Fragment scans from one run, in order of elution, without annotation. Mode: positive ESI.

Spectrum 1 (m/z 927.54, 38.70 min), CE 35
{"peak_list": [[587.5257, 279], [735.1321, 366], [739.4368, 394], [785.1528, 280], [805.2610, 330], [810.5685, 999], [811.6378, 699], [822.0004, 229], [826.6346, 270], [847.7775, 302], [857.1668, 399], [880.5087, 301], [881.3467, 474], [885.6052, 268], [888.0012, 305], [890.6987, 641], [892.6811, 629], [899.2496, 526], [902.7513, 633], [908.7617, 593], [913.0005, 285], [913.9771, 617]]}

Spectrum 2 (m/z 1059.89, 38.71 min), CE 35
{"peak_list": [[739.3486, 256], [810.5422, 999], [811.7610, 453], [892.3696, 278], [923.2883, 238], [962.3544, 590], [963.0583, 283], [989.4902, 397], [990.4100, 304], [992.2880, 236], [1001.4250, 853], [1006.4958, 309], [1013.7847, 270], [1017.2200, 571], [1017.8221, 539], [1024.7849, 297], [1027.1750, 702], [1027.8336, 870], [1037.6440, 282], [1038.6650, 773], [1042.9181, 365], [1043.8918, 298]]}

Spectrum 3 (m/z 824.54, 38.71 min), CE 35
{"peak_list": [[405.9412, 174], [587.9258, 134], [682.4427, 97], [692.5226, 125], [739.7051, 113], [750.6091, 123], [777.6408, 109], [780.6021, 145], [788.4955, 184], [791.8688, 131], [793.0526, 106], [795.5737, 118], [796.3636, 95], [799.0859, 133], [805.4308, 291], [807.4995, 125], [808.1561, 99], [809.2049, 164], [810.4602, 999], [811.5242, 786], [812.5712, 245], [814.8018, 127]]}

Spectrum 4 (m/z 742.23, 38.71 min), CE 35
{"peak_list": [[405.9876, 275], [612.1624, 303], [643.4966, 191], [668.7213, 210], [679.7551, 172], [694.0953, 271], [707.2631, 303], [708.8151, 295], [711.4766, 230], [713.3817, 459], [714.4196, 280], [715.1214, 321], [717.3190, 240], [718.9324, 207], [720.2474, 557], [721.8842, 569], [723.7809, 463], [729.3849, 220], [730.6502, 538], [731.7811, 836], [732.8223, 999], [734.3441, 181]]}

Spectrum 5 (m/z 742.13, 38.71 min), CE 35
{"peak_list": [[405.7828, 248], [550.4268, 132], [551.6727, 118], [555.4496, 133], [583.5344, 209], [587.7679, 142], [607.6225, 150], [643.7499, 127], [678.9246, 225], [692.5717, 137], [707.5382, 251], [709.1021, 416], [712.7174, 343], [713.6544, 201], [718.8509, 247], [722.2274, 290], [724.2208, 159], [726.8461, 714], [729.5394, 224], [730.7430, 799], [732.1821, 999], [733.0864, 239]]}

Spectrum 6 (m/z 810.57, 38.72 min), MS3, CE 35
{"peak_list": [[233.0119, 164], [434.4734, 494], [473.1644, 498], [499.3709, 549], [516.4231, 999], [519.8175, 480], [596.5792, 182], [608.3912, 175], [629.6459, 211], [635.1420, 216], [637.3196, 455], [651.4904, 280], [663.3079, 174], [679.6082, 167], [680.7412, 325], [696.8057, 314], [697.7712, 528], [750.6856, 960], [782.5248, 533], [792.5764, 466], [793.1805, 319], [794.8646, 299]]}

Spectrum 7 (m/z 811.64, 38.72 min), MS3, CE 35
{"peak_list": [[517.5294, 295], [608.4579, 72], [638.8150, 276], [652.5974, 999], [697.7856, 189], [698.5767, 273], [701.6403, 159], [721.5952, 72], [776.7122, 264], [793.5909, 612], [794.5129, 875]]}

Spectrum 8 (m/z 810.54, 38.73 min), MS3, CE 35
{"peak_list": [[261.0905, 373], [472.5270, 340], [474.2577, 520], [488.2830, 397], [495.4489, 235], [499.4180, 465], [516.1082, 687], [517.4544, 598], [527.0221, 112], [548.8650, 150], [566.5139, 162], [637.6784, 166], [651.7402, 97], [662.3733, 89], [663.3222, 127], [679.3549, 441], [680.5085, 423], [697.6735, 303], [764.9955, 84], [792.6283, 618], [793.5403, 999], [794.7783, 147]]}

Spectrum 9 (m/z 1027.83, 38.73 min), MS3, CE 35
{"peak_list": [[341.0692, 340], [575.4811, 133], [586.2415, 613], [724.7010, 81], [830.3916, 180], [835.8691, 999], [845.2778, 81], [876.9117, 211], [932.6924, 280], [950.5779, 525], [955.9165, 975], [987.0305, 353], [990.1371, 640], [1002.6729, 96], [1003.7405, 996], [1012.3987, 401]]}

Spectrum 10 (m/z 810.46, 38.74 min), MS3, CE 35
{"peak_list": [[261.0717, 317], [303.1882, 165], [332.4058, 115], [423.8552, 136], [434.2245, 308], [499.3008, 288], [500.7859, 211], [509.3708, 125], [516.3342, 792], [520.6741, 374], [544.2275, 412], [550.8407, 148], [619.9843, 128], [651.6519, 490], [652.6913, 160], [662.7408, 319], [679.7106, 389], [680.5609, 225], [697.4075, 999], [750.5193, 241], [776.6315, 313], [793.7070, 670]]}

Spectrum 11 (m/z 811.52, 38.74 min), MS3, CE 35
{"peak_list": [[239.3434, 372], [333.6265, 242], [360.2050, 251], [488.4538, 999], [549.1369, 891], [550.3835, 560], [551.4436, 200], [619.6201, 525], [620.5640, 283], [637.6224, 347], [638.5473, 499], [663.0427, 185], [669.6193, 136], [679.6757, 278], [680.5818, 277], [697.4930, 434], [698.5679, 695], [713.3179, 170], [733.5654, 383], [777.1331, 199], [792.6488, 174], [794.6838, 173]]}

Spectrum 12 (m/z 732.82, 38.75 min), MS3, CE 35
{"peak_list": [[353.8071, 398], [530.5931, 108], [552.6038, 71], [582.2582, 431], [603.0662, 71], [649.1841, 999], [656.9990, 610], [667.2712, 458], [686.3483, 486], [695.2006, 788], [719.2980, 592]]}

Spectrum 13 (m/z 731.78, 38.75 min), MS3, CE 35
{"peak_list": [[319.1312, 126], [554.5114, 247], [639.6468, 289], [648.8353, 220], [649.5342, 533], [651.7241, 480], [715.0163, 342], [718.5723, 300], [722.3882, 999]]}

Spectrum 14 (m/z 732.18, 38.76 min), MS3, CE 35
{"peak_list": [[206.3172, 297], [230.5795, 145], [294.2510, 542], [296.9454, 104], [302.6220, 172], [386.9301, 415], [408.0118, 221], [582.4332, 456], [642.9095, 883], [653.6125, 660], [667.7207, 999], [668.4219, 579], [671.3862, 186], [712.1006, 159]]}

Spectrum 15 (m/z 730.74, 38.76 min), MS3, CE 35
{"peak_list": [[465.1900, 223], [622.5412, 387], [648.2565, 257], [662.1508, 999], [668.9481, 115], [682.8393, 626], [688.2314, 685], [701.1964, 776], [706.4823, 163], [707.2131, 503], [716.3043, 643]]}

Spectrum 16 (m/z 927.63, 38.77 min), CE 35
{"peak_list": [[713.5870, 147], [778.4411, 189], [805.4128, 374], [810.5656, 745], [811.5027, 370], [812.4392, 146], [815.9220, 308], [847.9922, 415], [860.7070, 308], [863.4019, 224], [870.9654, 162], [873.8993, 149], [881.6749, 251], [885.5375, 291], [887.8222, 208], [890.6194, 448], [892.9164, 732], [903.0005, 999], [905.5167, 192], [908.2526, 191], [909.3042, 487], [914.0576, 947]]}

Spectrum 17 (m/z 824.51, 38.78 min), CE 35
{"peak_list": [[406.0378, 197], [667.5479, 179], [668.4848, 108], [739.0651, 171], [754.9471, 88], [763.5976, 100], [778.3783, 101], [779.2924, 98], [785.3317, 96], [792.0775, 97], [794.9376, 107], [795.6232, 95], [799.8317, 293], [803.2069, 261], [805.5740, 263], [808.1039, 199], [809.1352, 132], [810.5272, 999], [811.5038, 562], [812.3583, 268], [813.8924, 232], [814.7120, 131]]}

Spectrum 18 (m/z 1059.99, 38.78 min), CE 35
{"peak_list": [[810.6259, 919], [811.5486, 385], [892.6733, 368], [923.7411, 435], [958.0803, 290], [962.6049, 707], [989.3757, 352], [990.8418, 380], [991.7522, 475], [1001.5608, 831], [1006.2889, 399], [1013.5298, 454], [1017.4417, 999], [1018.3529, 520], [1022.6788, 330], [1024.9626, 325], [1027.2452, 938], [1028.0435, 745], [1038.0900, 432], [1039.0042, 618], [1040.9946, 293], [1045.2712, 383]]}

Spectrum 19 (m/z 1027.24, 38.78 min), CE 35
{"peak_list": [[810.5110, 799], [811.6122, 232], [858.9458, 249], [923.6428, 425], [953.6383, 264], [955.9766, 190], [960.5972, 387], [962.6670, 346], [963.3756, 221], [971.1140, 259], [981.9089, 336], [985.3330, 296], [986.2384, 235], [989.6040, 267], [992.2112, 413], [994.3386, 286], [995.0133, 227], [1001.4922, 999], [1002.4642, 402], [1006.4221, 820], [1008.7456, 797], [1009.4570, 697]]}

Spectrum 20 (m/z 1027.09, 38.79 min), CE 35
{"peak_list": [[810.6106, 480], [919.8121, 201], [923.6292, 192], [942.3535, 203], [945.7681, 205], [960.3049, 298], [961.2068, 156], [962.4802, 242], [971.4497, 277], [984.8190, 160], [989.6414, 165], [992.4529, 147], [994.2803, 341], [1000.5558, 176], [1001.4285, 474], [1002.3630, 354], [1003.3895, 192], [1006.6367, 585], [1008.2042, 249], [1008.9159, 999], [1011.8079, 258], [1013.1693, 160]]}

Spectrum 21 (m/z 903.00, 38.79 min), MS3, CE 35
{"peak_list": [[562.7838, 65], [663.2558, 153], [783.4579, 989], [826.5406, 746], [848.9988, 634], [864.8891, 999], [884.8369, 141], [888.2397, 759]]}

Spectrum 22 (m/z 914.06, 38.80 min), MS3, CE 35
{"peak_list": [[416.9309, 48], [647.7759, 427], [684.5214, 146], [715.8524, 94], [752.5869, 179], [777.4645, 480], [814.6881, 299], [838.6907, 440], [857.2681, 750], [878.7033, 999], [886.9066, 317], [892.7220, 254], [895.9276, 85], [896.5893, 60], [900.1628, 44]]}

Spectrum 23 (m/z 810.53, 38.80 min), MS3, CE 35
{"peak_list": [[360.3608, 310], [499.5704, 185], [516.3987, 999], [534.4000, 168], [565.7845, 102], [613.3891, 98], [618.4748, 95], [634.4595, 87], [635.5155, 115], [661.2117, 101], [662.6188, 177], [663.4388, 211], [677.3298, 169], [679.4401, 368], [680.3537, 83], [697.3749, 459], [727.2296, 160], [762.9631, 79], [792.4562, 409], [793.5528, 255], [794.3693, 170], [796.9734, 88]]}

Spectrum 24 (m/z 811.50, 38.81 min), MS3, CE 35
{"peak_list": [[233.2050, 240], [261.2850, 240], [356.4177, 187], [392.6039, 251], [434.5144, 504], [499.7459, 217], [516.6093, 801], [517.4798, 432], [592.3471, 293], [612.5022, 200], [651.8203, 342], [662.3515, 201], [679.6469, 209], [697.7546, 271], [698.6205, 681], [748.7598, 278], [760.6819, 650], [763.6495, 433], [775.2194, 362], [792.7201, 376], [794.6046, 575], [800.5508, 999]]}

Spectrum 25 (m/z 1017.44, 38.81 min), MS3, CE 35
{"peak_list": [[413.2579, 139], [446.2637, 115], [517.5099, 220], [526.9276, 199], [726.8820, 339], [770.0555, 247], [785.7985, 112], [885.7727, 69], [907.8774, 204], [924.5826, 164], [931.9401, 328], [935.3209, 589], [962.3169, 500], [969.7273, 321], [985.8518, 595], [991.5817, 999], [999.2378, 410], [1004.5701, 515], [1006.6982, 251]]}

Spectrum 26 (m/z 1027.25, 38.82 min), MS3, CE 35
{"peak_list": [[388.5607, 49], [779.3746, 68], [812.7448, 46], [847.9390, 139], [851.8717, 211], [937.7375, 150], [960.5516, 292], [967.7229, 252], [981.8643, 226], [982.7466, 105], [986.3000, 58], [987.2202, 59], [994.2048, 201], [1006.7462, 123], [1008.5869, 999], [1010.3595, 164]]}

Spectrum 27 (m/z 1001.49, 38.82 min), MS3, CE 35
{"peak_list": [[272.0671, 81], [441.0161, 186], [442.5175, 101], [451.3089, 205], [489.1476, 205], [498.4260, 216], [507.5055, 102], [525.5744, 406], [632.2552, 83], [662.7977, 214], [786.2983, 217], [794.2175, 198], [810.6763, 999], [812.0490, 162], [815.3835, 95], [854.0195, 242], [859.7673, 353], [875.5079, 274], [915.4564, 101], [917.0160, 228], [944.8535, 338], [983.2142, 472]]}

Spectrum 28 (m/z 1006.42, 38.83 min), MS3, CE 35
{"peak_list": [[430.2104, 41], [685.1818, 55], [729.5172, 59], [739.0046, 107], [771.7129, 93], [785.3732, 81], [817.5219, 81], [892.0670, 105], [902.1960, 132], [909.6105, 145], [923.8252, 97], [982.0995, 298], [985.0654, 999], [988.2550, 41], [989.8110, 55], [994.3118, 216]]}

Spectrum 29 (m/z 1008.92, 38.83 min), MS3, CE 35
{"peak_list": [[339.2728, 135], [390.0453, 72], [542.5193, 159], [668.2495, 657], [728.7201, 92], [739.3582, 121], [804.8441, 466], [811.9783, 102], [814.7227, 222], [832.7106, 132], [835.4923, 72], [850.7883, 392], [917.9840, 251], [921.6118, 502], [923.3845, 128], [928.7347, 999], [945.7852, 818], [960.3904, 201], [961.0940, 414], [962.1743, 312], [962.7783, 254], [995.9277, 268]]}

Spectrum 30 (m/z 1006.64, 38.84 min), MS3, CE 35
{"peak_list": [[299.8419, 165], [395.3014, 154], [640.4984, 367], [646.6423, 174], [739.6174, 999], [820.5973, 485], [958.8861, 490], [981.6111, 250]]}

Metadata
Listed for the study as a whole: food metagenome, blank sample
MS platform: LTQ-FT (Thermo Fisher Scientific)
Run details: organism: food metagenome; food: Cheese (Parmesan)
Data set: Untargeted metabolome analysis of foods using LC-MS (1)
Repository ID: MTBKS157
